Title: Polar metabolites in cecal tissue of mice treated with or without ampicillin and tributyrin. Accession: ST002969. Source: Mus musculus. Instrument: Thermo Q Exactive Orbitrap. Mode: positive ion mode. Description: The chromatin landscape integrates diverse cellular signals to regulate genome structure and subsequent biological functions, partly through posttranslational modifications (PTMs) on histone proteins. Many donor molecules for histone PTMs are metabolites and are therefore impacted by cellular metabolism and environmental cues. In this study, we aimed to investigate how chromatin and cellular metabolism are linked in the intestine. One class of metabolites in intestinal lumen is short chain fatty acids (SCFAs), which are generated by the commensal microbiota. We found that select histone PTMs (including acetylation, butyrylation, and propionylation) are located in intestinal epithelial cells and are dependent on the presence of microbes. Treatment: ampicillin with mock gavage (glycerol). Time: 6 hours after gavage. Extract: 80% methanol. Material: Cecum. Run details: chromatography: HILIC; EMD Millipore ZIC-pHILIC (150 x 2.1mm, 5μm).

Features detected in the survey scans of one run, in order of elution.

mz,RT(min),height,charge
721.585,4.49,3.4e5,-
842.583,4.49,1.2e5,-
382.143,4.51,4.0e5,1
234.134,4.51,1.2e5,-
397.179,4.51,9.9e4,1
580.434,4.52,2.6e5,-
865.575,4.52,1.0e5,-
810.527,4.55,2.0e5,-
578.418,4.55,1.6e5,-
585.270,4.55,1.3e5,1
814.556,4.58,5.7e5,-
452.373,4.58,2.3e5,1
450.358,4.58,1.8e5,1
786.527,4.58,1.7e5,-
763.531,4.58,1.3e5,-
720.575,4.58,1.2e5,-
592.470,4.58,8.0e4,-
260.132,4.61,1.7e5,1
125.107,4.61,1.1e5,-
208.154,4.61,8.0e4,-
258.116,4.61,7.9e4,-
72.978,4.61,6.6e4,-
454.389,4.61,1.5e5,-
816.569,4.61,1.1e5,-
844.605,4.61,7.9e4,-
496.273,4.61,7.7e4,-
428.374,4.64,2.5e5,1
139.112,4.64,1.6e5,-
353.232,4.64,8.6e4,1
581.437,4.64,9.5e4,-
64.016,4.70,3.5e5,-
448.342,4.70,7.6e5,1
552.403,4.70,4.2e5,1
622.395,4.70,6.7e4,-
483.170,4.70,6.4e4,-
202.180,4.73,7.5e5,1
190.144,4.73,4.3e5,-
124.087,4.73,3.1e5,1
126.022,4.73,1.4e5,-
282.137,4.73,8.1e4,-
550.387,4.73,4.4e5,1
538.387,4.73,4.1e5,-
446.326,4.73,3.3e5,1
570.355,4.73,1.9e5,1
572.371,4.73,1.6e5,-
538.422,4.73,1.1e5,-
566.454,4.73,1.0e5,-
548.406,4.73,9.9e4,-
735.458,4.73,9.9e4,-
206.139,4.76,3.0e5,1
335.212,4.76,1.5e5,-
548.371,4.76,5.7e5,-
517.331,4.76,3.5e5,-
331.205,4.79,5.3e5,1
245.186,4.79,1.8e5,-
422.326,4.79,1.4e5,-
279.170,4.79,6.7e4,-
534.295,4.79,5.9e5,-
464.283,4.79,4.8e5,1
506.360,4.79,3.3e5,-
453.344,4.79,1.5e5,-
539.390,4.79,1.4e5,-
370.295,4.82,8.7e5,1
398.327,4.82,8.2e5,1
226.180,4.82,6.9e5,1
396.311,4.82,4.8e5,1
240.102,4.82,4.2e5,-
220.100,4.82,3.1e5,1
124.052,4.82,2.3e5,-
343.296,4.82,2.3e5,1
113.071,4.82,2.3e5,-
386.326,4.82,1.8e5,1
247.167,4.82,1.8e5,-
317.189,4.82,1.3e5,-
358.295,4.82,1.2e5,-
142.123,4.82,1.1e5,-
394.296,4.82,1.0e5,-
216.069,4.82,9.9e4,-
164.082,4.82,8.3e4,-
250.111,4.82,7.3e4,-
542.324,4.82,8.4e5,1
638.347,4.82,6.3e5,-
508.340,4.82,4.9e5,1
531.310,4.82,4.8e5,1
556.330,4.82,3.4e5,-
453.180,4.82,2.3e5,-
452.313,4.82,2.3e5,1
573.356,4.82,1.8e5,-
474.378,4.82,1.3e5,-
344.280,4.85,7.8e5,1
222.092,4.85,5.6e5,-
161.092,4.85,3.2e5,-
368.280,4.85,2.8e5,1
231.170,4.85,2.6e5,-
148.097,4.85,2.0e5,-
97.040,4.85,1.7e5,-
72.978,4.85,1.6e5,-
150.058,4.85,1.4e5,-
303.174,4.85,1.4e5,1
342.264,4.85,1.4e5,-
